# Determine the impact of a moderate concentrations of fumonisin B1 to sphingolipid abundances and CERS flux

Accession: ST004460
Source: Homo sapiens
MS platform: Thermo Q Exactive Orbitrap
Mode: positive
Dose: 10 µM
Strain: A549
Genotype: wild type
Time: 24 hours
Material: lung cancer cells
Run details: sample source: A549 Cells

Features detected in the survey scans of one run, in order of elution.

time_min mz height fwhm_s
9.57 901.520 3.3e5 5
9.57 441.334 3.1e5 5
9.57 495.269 2.5e5 4
9.57 1189.706 2.0e5 5
9.57 380.313 1.6e5 5
9.57 660.490 1.6e5 7
9.57 616.463 1.6e5 5
9.59 783.575 2.4e5 4
9.60 371.316 1.4e6 6
9.60 710.454 1.6e5 4
9.61 388.342 3.3e5 6
9.63 596.510 4.1e5 5
9.63 393.297 2.6e5 5
9.64 730.547 4.8e5 5
9.64 752.529 2.4e5 5
9.64 505.462 2.0e5 9
9.68 360.290 2.8e5 4
9.68 617.512 1.6e5 8
9.69 326.342 1.7e6 5
9.70 320.292 3.5e5 5
9.70 358.368 1.6e5 5
9.71 623.645 8.6e5 4
9.71 609.630 2.9e5 3
9.71 387.362 2.0e5 5
9.71 334.308 9.7e5 4
9.71 407.350 2.5e5 4
9.71 401.341 1.8e5 6
9.71 645.627 1.5e5 3
9.73 552.484 3.6e5 4
9.73 464.431 1.9e5 6
9.76 336.290 3.4e5 4
9.77 749.544 3.2e5 4
9.77 369.428 2.4e5 19
9.77 319.263 2.3e5 4
9.82 776.297 9.7e5 6
9.82 368.425 9.6e5 20
9.82 798.279 5.2e5 6
9.84 508.458 2.1e5 5
9.84 435.420 2.0e5 9
9.84 580.434 1.5e5 5
9.86 545.282 1.0e6 8
9.86 540.327 8.0e5 7
9.87 571.397 1.9e5 4
9.87 350.342 1.5e5 5
9.88 454.462 7.6e5 5
9.89 437.436 1.3e6 5
9.89 766.545 3.7e5 5
9.89 459.417 2.7e5 5
9.89 561.256 1.9e5 8
9.89 365.320 1.7e5 6
9.90 749.544 5.6e5 5
9.90 745.566 4.0e5 6
9.90 792.292 2.1e5 6
9.91 771.526 1.5e5 4
9.92 681.428 3.6e5 3
9.92 522.473 2.1e5 7
9.92 698.455 2.0e5 4
9.92 705.414 2.4e5 4
9.92 371.101 2.0e5 8
9.93 1365.858 6.2e5 5
9.93 1382.884 5.1e5 5
9.94 1387.840 5.3e5 5
9.94 772.302 3.6e5 8
9.94 790.313 2.8e5 8
9.94 505.462 2.2e5 9
9.94 689.895 1.9e5 4
9.95 606.450 3.2e5 6
9.95 712.880 2.2e5 5
9.95 705.916 2.1e5 4
9.95 681.392 1.8e5 5
9.95 425.378 1.7e5 5
9.96 700.886 9.2e5 5
9.96 776.233 8.1e5 5
9.96 711.877 7.1e5 5
9.96 355.070 2.5e5 8
9.96 460.415 2.3e5 4
9.96 612.164 2.1e5 7
9.96 414.358 2.0e5 6
9.96 815.484 1.9e5 10
9.97 678.904 2.2e5 4
9.98 680.889 2.3e5 5
9.98 810.528 1.8e5 13
9.99 647.512 2.6e5 5
9.99 429.373 4.4e5 8
9.99 796.263 3.9e5 10
9.99 524.504 3.1e5 7
9.99 1169.717 1.8e5 5
9.99 775.491 1.5e5 6
10.00 697.658 7.1e5 4
10.00 507.478 6.6e5 6
10.00 489.467 3.8e5 6
10.00 303.304 2.3e5 4
10.00 425.339 1.9e5 5
10.00 1066.543 1.8e5 6
10.00 491.482 1.7e5 6
10.01 531.475 1.2e6 4
10.01 321.315 1.2e6 4
10.01 526.520 5.1e5 5
10.01 1006.663 2.6e5 4
10.01 529.459 2.3e5 6
10.01 525.508 1.8e5 6
10.02 766.545 5.8e5 5
10.02 509.493 3.6e5 5
10.02 385.346 3.1e5 5
10.02 545.491 2.9e5 6
10.02 376.298 2.6e5 4
10.02 1170.749 2.3e5 3
10.02 367.336 1.9e5 4
10.03 385.274 1.8e6 8
10.03 1153.722 1.6e6 5
10.03 744.563 9.9e5 6
10.03 568.530 2.2e5 6
10.03 969.441 1.6e5 9
10.04 1175.704 7.7e5 5
10.04 449.360 2.1e5 6
10.04 760.586 1.7e5 11
10.04 446.399 1.6e5 6
10.05 427.378 1.7e5 7
10.05 1197.685 1.7e5 5
10.05 547.472 1.6e5 16
10.06 748.549 1.6e5 13
10.07 650.476 2.0e5 5
10.08 580.515 2.8e5 7
10.08 1229.737 2.0e5 5
10.08 837.548 1.5e5 10
10.08 632.465 1.5e5 5
10.09 788.297 4.4e5 12
10.09 601.517 2.0e5 10
10.09 750.565 1.8e5 5
10.10 822.516 1.7e6 5
10.10 817.560 1.5e6 5
10.10 911.482 1.1e6 9
10.10 800.534 8.7e5 5
10.11 831.496 9.3e5 5
10.11 844.498 5.7e5 5
10.11 905.473 3.4e5 5
10.12 541.532 2.0e5 6
10.12 579.535 1.8e5 7
10.12 824.581 1.8e5 28
10.12 577.519 1.7e5 19
10.12 927.456 1.6e5 9
10.12 667.622 1.6e5 40
10.12 1592.024 1.5e5 4
10.13 860.544 4.4e5 9
10.13 769.477 4.1e5 5
10.13 825.507 2.7e5 4
10.13 724.507 2.2e5 4
10.13 843.519 1.9e5 5
10.14 747.495 1.2e6 5
10.14 1375.844 4.0e5 5
10.14 865.500 3.5e5 9
10.14 801.507 1.7e5 7
10.15 1380.799 3.8e5 4
10.15 666.619 2.7e5 50
10.15 836.544 2.6e5 11
10.16 1358.817 2.7e5 5
10.16 841.499 2.2e5 12
10.16 350.342 1.7e5 4
10.17 934.641 1.6e6 5
10.17 419.316 9.4e5 17
10.17 673.528 5.9e5 5
10.17 939.596 2.7e5 4
10.17 387.289 2.2e5 13
10.17 441.298 2.2e5 16
10.17 472.113 1.5e5 5
10.17 756.311 1.5e5 13
10.19 1155.738 1.6e5 5
10.20 638.557 1.7e5 7
10.22 729.544 1.7e6 5
10.22 756.481 6.5e5 5
10.22 712.518 4.9e5 4
10.22 369.352 3.2e5 73
10.22 539.498 2.3e5 5
10.23 328.321 1.3e6 4
10.23 554.342 2.3e5 9
10.24 1195.222 3.4e5 4
10.24 874.544 2.5e5 5
10.24 711.491 1.9e5 6
10.24 879.501 1.6e5 5
10.25 597.488 3.4e5 6
10.25 676.491 2.9e5 10
10.25 759.290 1.8e5 4
10.26 776.581 1.2e6 5
10.26 891.516 6.0e5 17
10.26 851.523 4.8e5 6
10.26 798.564 2.4e5 14
10.28 876.291 3.3e5 6
10.29 566.455 4.5e5 5
10.29 858.280 4.0e5 7
10.29 522.392 1.6e5 5
10.29 388.357 1.6e5 5
10.30 887.563 4.6e5 17
10.30 427.357 2.3e5 6
10.31 582.546 3.2e5 7
10.31 913.498 2.3e5 8
10.32 719.570 3.1e5 5
10.32 587.502 2.4e5 7
10.32 567.324 2.2e5 5
10.33 640.413 4.7e5 5
10.33 645.368 3.8e5 4
10.33 661.528 3.5e5 5
10.33 565.520 2.7e5 8
10.33 497.382 1.6e5 81
10.33 774.565 2.1e5 10
10.34 853.482 2.0e5 6
10.35 831.500 6.4e5 6
10.35 826.545 5.5e5 6
10.35 573.488 1.8e5 14
10.36 809.518 3.9e5 7
10.36 817.500 3.5e5 9
10.36 812.544 3.3e5 10
10.36 777.507 2.5e5 5
10.36 862.560 2.5e5 13
10.37 883.534 2.0e5 6
10.38 795.517 2.4e5 5
10.38 659.559 1.6e5 15
10.39 758.287 6.3e5 5
10.39 879.580 1.7e5 7
10.39 611.504 1.6e5 6
10.39 794.429 1.5e5 5
10.39 691.539 1.5e5 6
10.40 1571.887 9.9e5 5
10.40 797.437 8.0e5 5
10.40 786.446 7.9e5 5
10.40 1566.932 5.6e5 4
10.40 1549.905 5.1e5 5
10.40 551.559 3.4e5 5
10.40 1166.761 2.7e5 5
10.40 713.612 2.5e5 5
10.40 694.429 2.1e5 4
10.40 875.665 1.8e5 4
10.40 1258.808 1.7e5 5
10.40 1184.772 6.9e5 5
10.40 777.441 6.1e5 5
10.40 339.289 5.8e5 11
10.40 366.139 3.8e5 5
10.40 808.428 3.3e5 5
10.40 783.969 2.5e5 5
10.40 766.450 2.3e5 4
10.40 866.501 1.8e5 10
10.40 926.577 1.7e5 4
10.40 760.558 1.5e5 6
10.41 884.565 4.5e5 4
10.41 684.497 1.8e5 5
10.42 759.489 5.8e5 9
10.42 736.504 2.2e5 9
10.43 463.378 2.1e5 5
10.43 530.376 1.8e5 4
10.44 874.275 6.4e5 14
10.45 750.565 7.6e5 5
10.45 738.511 7.3e5 10
10.45 734.497 4.3e5 10
10.45 903.580 2.8e5 5
10.45 760.492 2.3e5 9
10.45 781.471 1.9e5 9
10.46 904.583 4.7e5 4
10.46 879.497 4.4e5 7
10.46 791.308 3.3e5 5
10.46 680.523 2.2e5 6
10.46 756.479 1.8e5 9
10.46 893.532 1.8e5 10
10.46 576.507 1.7e6 10
10.46 835.534 9.9e5 8
10.46 888.577 2.8e5 10
10.46 880.583 1.6e5 8
10.47 857.516 1.7e6 7
10.47 821.533 7.7e5 10
10.47 1415.871 6.1e5 5
10.47 1410.916 5.8e5 5
10.47 1393.890 5.7e5 5
10.47 786.511 2.1e5 9
10.47 719.430 2.0e5 4
10.48 838.560 1.6e6 10
10.48 843.515 1.4e6 10
10.48 803.523 1.1e6 5
10.48 850.252 8.5e5 4
10.48 865.497 3.5e5 10
10.48 445.368 2.7e5 8
10.49 883.535 3.1e5 3
10.49 636.497 3.0e5 5
10.49 880.501 2.1e5 7
10.49 342.337 1.7e5 4
10.50 900.560 1.1e6 5
10.50 905.517 5.7e5 5
10.50 710.512 2.8e5 4
10.50 1384.833 2.5e5 5
10.50 488.395 2.1e5 5
10.50 927.498 1.9e5 4
10.51 623.504 1.4e6 5
10.51 1406.814 2.3e5 4
10.51 1401.860 2.1e5 4
10.52 433.331 4.0e5 14
10.52 340.357 2.9e5 5
10.53 903.498 1.0e6 5
10.53 897.490 3.7e5 5
10.53 687.544 3.7e5 6
10.53 814.560 2.0e5 9
10.53 871.607 1.8e5 4
10.53 756.311 1.5e5 5
10.53 717.554 1.3e6 5
10.53 1740.043 3.0e5 4
10.53 765.529 2.7e5 8
10.53 1718.058 2.2e5 4
10.53 772.302 2.0e5 5
10.53 776.297 1.6e5 4
10.53 808.513 1.5e5 6
10.53 919.471 1.5e5 3
10.54 758.286 9.4e5 5
10.54 682.460 9.2e5 5
10.54 811.523 7.2e5 6
10.54 698.512 2.8e5 5
10.54 950.574 1.9e5 6
10.54 833.505 1.9e5 6
10.54 793.324 1.8e5 4
10.54 1622.050 1.7e5 4
10.54 871.549 1.6e5 8
10.54 723.486 1.5e5 3
10.55 996.802 2.6e5 40
10.55 864.576 2.6e5 11
10.55 542.324 2.5e5 4
10.55 722.533 1.8e5 6
10.55 889.580 1.8e5 9
10.55 654.450 1.7e5 3
10.55 769.499 1.5e5 6
10.56 928.592 9.1e5 5
10.56 785.506 5.7e5 9
10.56 687.415 2.7e5 6
10.56 1181.754 2.6e5 3
10.56 782.494 1.9e5 7
10.57 787.523 1.8e6 5
10.57 760.512 6.3e5 10
10.57 809.504 4.1e5 4
10.57 764.544 1.6e5 5
10.57 905.595 1.5e5 2
10.58 784.513 3.4e5 5
10.58 751.568 2.6e5 7
10.59 608.465 6.2e5 6
10.59 686.182 4.8e5 7
10.59 777.583 2.1e5 8
10.60 774.281 8.9e5 5
10.60 931.532 4.6e5 4
10.60 804.612 2.8e5 6
10.60 866.521 1.8e5 3
10.60 649.519 1.1e6 5
10.60 926.576 1.0e6 5
10.60 791.308 5.0e5 5
10.60 872.529 4.4e5 4
10.60 910.553 1.6e5 3
10.60 1295.215 1.6e5 2
10.60 744.234 1.5e5 10
10.61 828.565 1.6e6 5
10.61 872.658 6.3e5 8
10.61 776.581 4.1e5 6
10.61 746.250 1.7e5 5
10.62 930.517 5.5e5 6
10.62 661.438 4.2e5 4
10.62 1735.089 3.6e5 3
10.62 706.538 3.0e5 11
10.62 698.455 2.9e5 5
10.62 1730.133 2.4e5 4
10.62 647.598 1.6e5 10
10.63 681.428 7.0e5 5
10.63 690.507 4.7e5 13
10.63 699.458 2.2e5 4
10.63 844.584 1.6e5 4
10.64 563.504 7.8e5 13
10.64 923.505 6.1e5 6
10.64 662.512 5.7e5 9
10.64 339.289 3.4e5 13
10.64 1770.091 1.9e5 4
10.64 554.515 1.9e5 6
10.64 829.538 1.8e5 5
10.64 626.216 1.8e5 5
10.64 1682.050 1.5e5 3
10.64 841.579 1.5e5 8
10.65 697.526 1.6e6 6
10.65 929.513 9.8e5 6
10.65 1638.085 6.0e5 4
10.65 1792.073 5.8e5 4
10.65 1787.119 4.5e5 4
10.65 592.321 3.0e5 4
10.65 1660.068 2.7e5 4
10.65 797.508 2.5e5 6
10.65 752.539 2.3e5 4
10.65 1227.759 2.0e5 4
10.65 664.457 1.7e5 23
10.65 707.542 1.6e5 7
10.66 775.526 1.4e6 6
10.66 340.357 1.2e6 4
10.66 634.481 1.0e6 6
10.66 751.523 8.5e5 9
10.66 910.581 5.5e5 5
10.66 837.539 4.6e5 8
10.66 1560.087 2.2e5 3
10.66 1814.048 1.5e5 4
10.67 748.512 2.9e5 4
10.67 840.576 2.6e5 10
10.67 714.280 1.8e5 3
10.67 1226.809 3.3e5 4
10.67 772.302 2.0e5 3
